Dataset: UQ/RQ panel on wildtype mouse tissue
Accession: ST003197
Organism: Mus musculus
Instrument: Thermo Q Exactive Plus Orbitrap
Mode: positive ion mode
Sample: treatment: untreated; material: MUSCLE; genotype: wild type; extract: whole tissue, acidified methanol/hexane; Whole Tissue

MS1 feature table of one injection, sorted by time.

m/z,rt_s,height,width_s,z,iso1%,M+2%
769.594,505,2.3e4,2,-,-,-
949.690,505,3.4e4,1,-,-,-
629.480,505,2.9e4,5,-,-,-
853.727,505,2.3e4,6,-,-,-
879.637,505,3.7e4,1,-,-,-
902.705,505,2.2e4,2,-,-,-
635.457,505,2.1e4,2,-,-,-
838.633,506,2.1e4,2,-,-,-
839.654,506,4.4e4,2,-,-,-
785.575,506,4.2e4,6,-,-,-
671.470,506,3.7e4,7,-,-,-
901.712,506,3.1e4,3,-,-,-
658.515,506,2.6e4,1,-,-,-
797.658,506,2.4e4,1,-,-,-
877.751,506,2.3e4,2,-,-,-
839.664,506,3.7e4,1,-,-,-
955.730,506,3.2e4,4,-,-,-
965.714,506,2.6e4,1,-,-,-
786.597,506,2.3e4,1,-,-,-
733.556,506,2.2e4,2,-,-,-
655.491,506,2.2e4,2,1,68,-
747.530,507,3.4e4,1,-,-,-
810.549,507,2.4e4,3,-,-,-
751.514,507,2.0e4,6,-,-,-
616.591,507,4.0e4,32,-,-,-
796.661,507,2.9e4,3,-,-,-
655.480,507,2.3e4,2,-,-,-
833.594,507,2.2e4,4,-,-,-
926.713,507,4.4e4,1,-,-,-
861.616,507,3.2e4,4,-,-,-
950.685,507,3.1e4,3,-,-,-
774.568,507,3.0e4,18,-,-,-
952.712,507,2.8e4,2,-,-,-
853.612,507,2.4e4,2,-,-,-
761.570,507,2.3e4,8,-,-,-
798.668,507,2.0e4,2,-,-,-
947.706,507,3.5e4,1,-,-,-
675.503,507,2.8e4,1,-,-,-
963.729,507,2.8e4,2,-,-,-
666.644,507,2.2e4,8,-,-,-
827.609,508,2.9e4,2,-,-,-
879.761,508,2.1e4,2,-,-,-
809.579,508,2.2e4,2,-,-,-
900.751,508,3.5e4,1,-,-,-
658.508,508,2.5e4,3,-,-,-
651.456,508,2.1e4,5,-,-,-
793.563,508,3.2e4,7,-,-,-
727.461,508,2.7e4,2,-,-,-
683.436,508,2.5e4,1,-,-,-
783.613,508,2.3e4,1,-,-,-
674.498,508,2.3e4,5,-,-,-
705.512,508,2.1e4,4,-,-,-
849.599,508,2.0e4,3,-,-,-
837.595,509,3.9e4,2,1,47,-
675.490,509,3.1e4,1,-,-,-
639.411,509,2.6e4,2,1,39,-
672.518,509,2.3e4,10,-,-,-
731.410,509,2.1e4,2,-,-,-
658.516,509,3.0e4,1,-,-,-
835.582,509,5.2e4,2,-,-,-
649.448,509,5.0e4,12,-,-,-
947.731,509,4.6e4,2,-,-,-
840.682,509,4.6e4,9,-,-,-
942.731,509,4.6e4,9,-,-,-
813.611,509,4.4e4,4,-,-,-
605.410,509,3.9e4,6,1,40,-
629.478,509,3.8e4,5,-,-,-
833.438,509,3.6e4,6,-,-,-
732.550,509,3.5e4,78,1,63,-
759.574,509,3.4e4,1,-,-,-
954.727,509,3.3e4,7,-,-,-
959.713,509,3.3e4,9,1,79,-
879.754,509,3.2e4,7,1,68,-
821.606,509,3.2e4,3,-,-,-
760.578,509,3.0e4,23,1,65,62
880.637,509,2.9e4,8,-,-,-
655.491,509,2.8e4,1,-,-,-
971.741,509,2.8e4,12,-,-,-
702.415,509,2.7e4,1,-,-,-
771.606,509,2.7e4,7,-,-,-
873.737,509,2.4e4,2,-,-,-
707.481,509,2.4e4,9,-,-,-
970.725,509,2.2e4,3,-,-,-
716.560,509,2.1e4,12,-,-,-
605.536,509,2.1e4,4,-,-,-
872.753,509,5.0e4,8,-,-,-
916.693,509,4.7e4,3,-,-,-
952.704,509,4.1e4,12,-,-,-
829.621,509,3.6e4,5,-,-,-
629.618,509,3.5e4,10,-,-,-
820.602,509,3.2e4,29,-,-,-
693.464,509,3.2e4,6,1,48,-
950.693,509,2.9e4,2,-,-,-
957.709,509,2.8e4,5,-,-,-
853.589,509,2.7e4,2,-,-,-
930.663,509,2.4e4,1,-,-,-
703.508,509,2.3e4,3,-,-,-
748.533,509,2.2e4,5,-,-,-
796.642,509,2.2e4,1,-,-,-
640.584,509,2.2e4,16,-,-,-
729.530,509,2.2e4,19,-,-,-
609.358,509,2.1e4,4,-,-,-
616.627,509,5.1e4,22,-,-,-
811.580,509,4.9e4,20,-,-,-
785.575,509,4.5e4,3,-,-,-
944.721,509,4.4e4,9,-,-,-
827.600,509,4.1e4,9,-,-,-
903.637,509,4.1e4,3,1,44,-
946.727,509,3.6e4,6,-,-,-
864.626,509,3.5e4,16,-,-,-
847.630,509,3.4e4,15,-,-,-
950.679,509,3.3e4,2,-,-,-
965.718,509,3.3e4,3,1,77,-
861.618,509,3.3e4,4,-,-,-
815.654,509,3.2e4,1,-,-,-
797.566,509,3.1e4,2,-,-,-
618.619,509,2.9e4,9,-,-,-
699.395,509,2.9e4,1,1,29,-
755.550,509,2.8e4,1,-,-,-
786.594,509,2.8e4,2,-,-,-
691.497,509,2.8e4,5,-,-,-
964.727,509,2.8e4,9,-,-,-
627.597,509,2.6e4,4,-,-,-
833.591,509,2.5e4,9,-,-,-
792.556,509,2.4e4,3,-,-,-
777.574,509,2.4e4,26,-,-,-
810.547,509,2.4e4,6,-,-,-
796.535,509,2.3e4,13,-,-,-
877.620,509,2.3e4,2,-,-,-
798.671,509,2.2e4,3,-,-,-
602.609,509,2.2e4,1,-,-,-
731.423,509,2.1e4,5,-,-,-
748.546,509,2.1e4,5,-,-,-
956.730,509,2.1e4,10,-,-,-
659.531,509,2.7e4,10,-,-,-
851.598,509,2.5e4,3,-,-,-
828.614,509,2.1e4,7,-,-,-
702.403,510,2.3e4,2,-,-,-
844.721,510,2.1e4,2,-,-,-
963.728,510,3.2e4,5,-,-,-
950.675,510,3.1e4,2,-,-,-
816.645,510,2.1e4,2,-,-,-
830.626,510,2.0e4,1,-,-,-
683.444,511,2.4e4,4,-,-,-
843.685,511,3.2e4,1,-,-,-
967.702,511,3.0e4,2,-,-,-
969.724,511,3.0e4,4,1,76,-
902.674,511,2.8e4,1,-,-,-
957.700,511,2.3e4,2,-,-,-
769.607,511,2.3e4,3,-,-,-
830.639,511,2.1e4,7,-,-,-
821.609,512,2.6e4,6,-,-,-
699.396,512,2.2e4,1,-,-,-
645.457,512,3.5e4,2,1,48,-
693.463,512,2.6e4,1,-,-,-
930.695,512,2.4e4,1,-,-,-
851.600,512,2.1e4,2,-,-,-
916.693,512,5.0e4,20,-,-,-
799.567,512,4.9e4,1,-,-,-
947.700,512,4.9e4,1,-,-,-
839.666,512,4.7e4,7,-,-,-
903.644,512,4.5e4,2,1,43,-
926.708,512,4.5e4,3,-,-,-
757.468,512,4.2e4,4,-,-,-
814.636,512,3.2e4,2,1,75,-
901.695,512,3.2e4,3,-,-,-
797.565,512,3.0e4,3,-,-,-
930.676,512,3.0e4,5,-,-,-
796.662,512,2.8e4,2,-,-,-
604.608,512,2.8e4,5,-,-,-
658.510,512,2.8e4,12,-,-,-
655.490,512,2.6e4,8,-,-,-
639.411,512,2.6e4,7,-,-,-
745.519,512,2.5e4,2,-,-,-
812.634,512,2.4e4,2,-,-,-
733.545,512,2.3e4,6,-,-,-
666.641,512,2.3e4,1,-,-,-
877.754,512,2.2e4,1,-,-,-
789.601,512,2.2e4,2,-,-,-
792.546,512,2.1e4,3,-,-,-
946.735,512,2.5e4,1,-,-,-
809.565,512,2.2e4,3,-,-,-
605.417,512,3.2e4,2,-,-,-
902.676,512,2.3e4,1,-,-,-
753.511,512,2.2e4,1,1,46,-
755.561,512,2.1e4,4,-,-,-
797.549,512,2.1e4,3,-,-,-
967.706,513,2.9e4,2,-,-,-
838.631,513,2.1e4,2,-,-,-
785.579,513,3.6e4,1,-,-,-
814.644,513,3.3e4,5,-,-,-
693.470,513,2.7e4,4,-,-,-
635.447,513,2.1e4,4,-,-,-
971.729,513,2.1e4,2,-,-,-
791.541,513,3.2e4,1,-,-,-
753.499,513,2.4e4,12,-,-,-
825.577,514,3.1e4,3,-,-,-
701.399,514,4.2e4,2,-,-,-
788.602,514,3.0e4,1,-,-,-
950.689,514,2.7e4,3,-,-,-
880.634,514,2.2e4,2,-,-,-
771.619,514,2.2e4,2,-,-,-
823.588,514,2.2e4,2,-,-,-
860.692,514,2.2e4,2,-,-,-
879.742,514,2.8e4,2,-,-,-
803.605,515,2.7e4,3,1,73,-
683.434,515,2.3e4,2,1,46,-
757.592,515,3.9e4,3,-,-,-
947.731,515,3.3e4,1,-,-,-
827.594,515,3.0e4,2,-,-,-
965.722,515,3.0e4,2,-,-,-
815.633,515,2.6e4,1,-,-,-
812.620,515,2.2e4,1,-,-,-
639.427,515,2.4e4,2,-,-,-
701.411,515,3.7e4,1,-,-,-
723.501,515,2.1e4,7,-,-,-
825.594,516,3.1e4,1,-,-,-
948.719,516,2.3e4,3,-,-,-
799.570,516,5.6e4,5,1,43,-
947.714,516,4.4e4,2,-,-,-
757.571,516,3.8e4,1,-,-,-
829.618,516,3.5e4,3,-,-,-
955.733,516,3.3e4,4,-,-,-
797.554,516,3.3e4,1,-,-,-
758.590,516,3.2e4,17,-,-,-
798.670,516,2.8e4,2,-,-,-
853.607,516,2.7e4,1,-,-,-
851.581,516,2.7e4,7,-,-,-
969.721,516,2.6e4,2,-,-,-
609.359,516,2.5e4,2,-,-,-
674.495,516,2.5e4,6,-,-,-
957.704,516,2.4e4,1,-,-,-
639.346,516,2.4e4,14,-,-,-
796.662,516,2.4e4,1,-,-,-
666.640,516,2.2e4,59,-,-,-
828.611,516,2.2e4,2,-,-,-
838.614,516,2.2e4,2,-,-,-
687.522,516,2.1e4,3,-,-,-
751.514,516,2.1e4,3,-,-,-
631.480,516,2.1e4,1,-,-,-
757.442,516,3.4e4,1,-,-,-
946.726,516,3.3e4,11,-,-,-
861.616,516,3.0e4,4,-,-,-
900.668,516,2.5e4,2,-,-,-
769.597,516,2.1e4,3,-,-,-
839.652,516,4.3e4,2,-,-,-
821.596,516,2.4e4,1,-,-,-
616.464,516,2.2e4,27,-,-,-
786.581,517,2.5e4,2,-,-,-
744.585,517,2.0e4,3,-,-,-
926.698,517,5.4e4,3,-,-,-
829.626,517,3.7e4,9,-,-,-
965.720,517,3.0e4,2,-,-,-
959.706,517,2.9e4,5,1,69,-
815.649,517,2.4e4,2,-,-,-
769.610,517,2.3e4,1,-,-,-
796.640,517,2.2e4,1,-,-,-
618.620,517,2.1e4,4,-,-,-
605.532,517,2.1e4,3,-,-,-
968.712,517,2.1e4,1,-,-,-
757.591,517,3.8e4,1,-,-,-
788.601,517,3.2e4,8,-,-,-
836.573,517,2.7e4,14,-,-,-
861.625,517,2.7e4,2,-,-,-
755.568,517,2.7e4,3,-,-,-
683.446,517,2.6e4,10,-,-,-
812.637,517,2.1e4,2,-,-,-
702.403,517,2.1e4,3,-,-,-
650.435,517,2.3e4,2,-,-,-
605.410,518,3.5e4,4,-,-,-
830.626,518,2.0e4,4,-,-,-
701.399,518,4.8e4,7,-,-,-
890.654,518,4.1e4,21,-,-,-
969.730,518,3.2e4,9,1,66,80
901.689,518,3.2e4,2,1,91,-
759.584,518,3.2e4,1,-,-,-
803.607,518,3.1e4,9,-,-,-
825.577,518,2.8e4,3,-,-,-
797.569,518,2.7e4,1,-,-,-
797.643,518,2.6e4,3,-,-,-
608.579,518,2.5e4,3,-,-,-
844.725,518,2.2e4,1,-,-,-
979.702,518,2.2e4,2,-,-,-
879.605,518,5.5e4,14,-,-,-
953.720,518,5.5e4,50,-,-,-
773.563,518,5.5e4,67,1,55,-
932.683,518,5.5e4,41,-,-,-
799.576,518,5.4e4,2,-,-,-
949.684,518,5.4e4,16,1,61,-
926.707,518,5.0e4,6,-,-,-
839.663,518,5.0e4,2,-,-,-
813.611,518,4.8e4,10,-,-,-
872.752,518,4.7e4,20,-,-,-
757.468,518,4.6e4,2,-,-,-
649.446,518,4.5e4,8,1,47,49
785.574,518,4.4e4,13,-,-,-
605.416,518,4.0e4,1,-,-,-
747.525,518,3.9e4,17,1,61,-
833.438,518,3.6e4,14,-,-,-
845.620,518,3.5e4,12,1,76,95
776.572,518,3.5e4,76,-,-,-
693.468,518,3.4e4,9,-,-,-
963.727,518,3.4e4,6,1,60,-
955.720,518,3.3e4,11,-,-,-
959.712,518,3.3e4,17,-,-,-
757.596,518,3.3e4,1,-,-,-
814.653,518,3.2e4,1,-,-,-
648.474,518,3.1e4,8,-,-,-
957.711,518,3.0e4,10,1,67,-
948.715,518,2.9e4,4,-,-,-
639.413,518,2.7e4,2,-,-,-
833.591,518,2.6e4,10,-,-,-
853.725,518,2.6e4,11,1,60,-
623.376,518,2.6e4,26,-,-,-
900.683,518,2.5e4,3,-,-,-
655.491,518,2.5e4,18,-,-,-
860.688,518,2.5e4,4,-,-,-
809.566,518,2.4e4,1,-,-,-
971.746,518,2.4e4,1,1,83,106
880.754,518,2.2e4,2,-,-,-
771.606,518,2.1e4,3,-,-,-
673.488,518,4.4e4,35,-,-,-
840.682,518,4.2e4,14,-,-,-
827.592,518,3.8e4,2,-,-,-
967.697,518,3.6e4,4,-,-,-
604.609,518,3.6e4,28,-,-,-
815.645,518,3.2e4,4,1,63,-
675.503,518,3.2e4,4,-,-,-
793.567,518,3.2e4,6,-,-,-
861.615,518,3.0e4,1,-,-,-
755.563,518,3.0e4,2,-,-,-
864.622,518,2.9e4,2,-,-,-
786.593,518,2.8e4,3,-,-,-
699.395,518,2.8e4,6,-,-,-
962.726,518,2.6e4,17,-,-,-
874.804,518,2.5e4,5,-,-,-
631.470,518,2.4e4,4,-,-,-
877.755,518,2.4e4,8,-,-,-
977.701,518,2.1e4,3,-,-,-
749.541,518,2.1e4,4,-,-,-
674.501,518,2.1e4,5,-,-,-
748.546,518,2.0e4,2,-,-,-
629.606,519,2.4e4,1,-,-,-
880.615,519,3.8e4,5,-,-,-
830.637,519,2.1e4,4,-,-,-
837.579,519,2.8e4,1,-,-,-
792.559,519,2.2e4,3,-,-,-
828.620,519,2.1e4,2,-,-,-
900.661,520,2.1e4,1,-,-,-
903.645,520,3.2e4,1,1,64,-
955.729,521,2.6e4,2,-,-,-
629.618,521,2.1e4,2,-,-,-
899.719,521,4.5e4,1,-,-,-
811.592,521,2.9e4,2,-,-,-
814.643,521,2.6e4,1,-,-,-
733.555,521,2.2e4,5,-,-,-
853.606,521,2.2e4,1,-,-,-
640.582,521,2.1e4,7,-,-,-
879.746,521,2.8e4,5,-,-,-
880.636,521,2.3e4,2,-,-,-
759.571,521,3.9e4,2,-,-,-
757.594,521,3.3e4,3,-,-,-
965.725,521,2.8e4,2,-,-,-
800.576,521,2.8e4,7,-,-,-
902.683,521,2.3e4,3,-,-,-
838.605,521,2.3e4,3,-,-,-
771.607,521,2.2e4,5,-,-,-
635.454,522,2.3e4,2,-,-,-
796.662,522,2.2e4,3,-,-,-
946.719,522,3.0e4,3,-,-,-
631.469,522,2.1e4,3,-,-,-
967.703,522,3.2e4,3,-,-,-
949.683,522,5.1e4,9,-,-,-
839.667,522,4.3e4,2,-,-,-
947.723,522,3.7e4,3,-,-,-
901.677,522,3.5e4,6,-,-,-
952.699,522,3.4e4,4,-,-,-
758.467,522,2.5e4,9,-,-,-
797.639,522,2.5e4,1,-,-,-
796.642,522,2.3e4,2,-,-,-
798.680,522,2.3e4,2,-,-,-
721.493,522,2.2e4,18,-,-,-
812.625,522,2.2e4,1,-,-,-
877.611,522,2.1e4,2,-,-,-
902.696,523,2.8e4,2,-,-,-
853.722,523,2.7e4,6,-,-,-
761.586,523,2.3e4,2,-,-,-
810.547,523,2.1e4,2,-,-,-
899.740,523,5.0e4,4,-,-,-
737.555,523,2.5e4,1,-,-,-
681.492,523,3.1e4,10,-,-,-
683.431,523,2.7e4,3,-,-,-
797.564,523,2.3e4,3,-,-,-
781.603,523,2.2e4,4,-,-,-
701.412,523,3.9e4,1,-,-,-
812.618,523,2.2e4,2,-,-,-
957.707,524,2.4e4,3,-,-,-
879.603,524,5.5e4,7,1,52,-
855.634,524,5.1e4,2,-,-,-
813.616,524,4.4e4,7,-,-,-
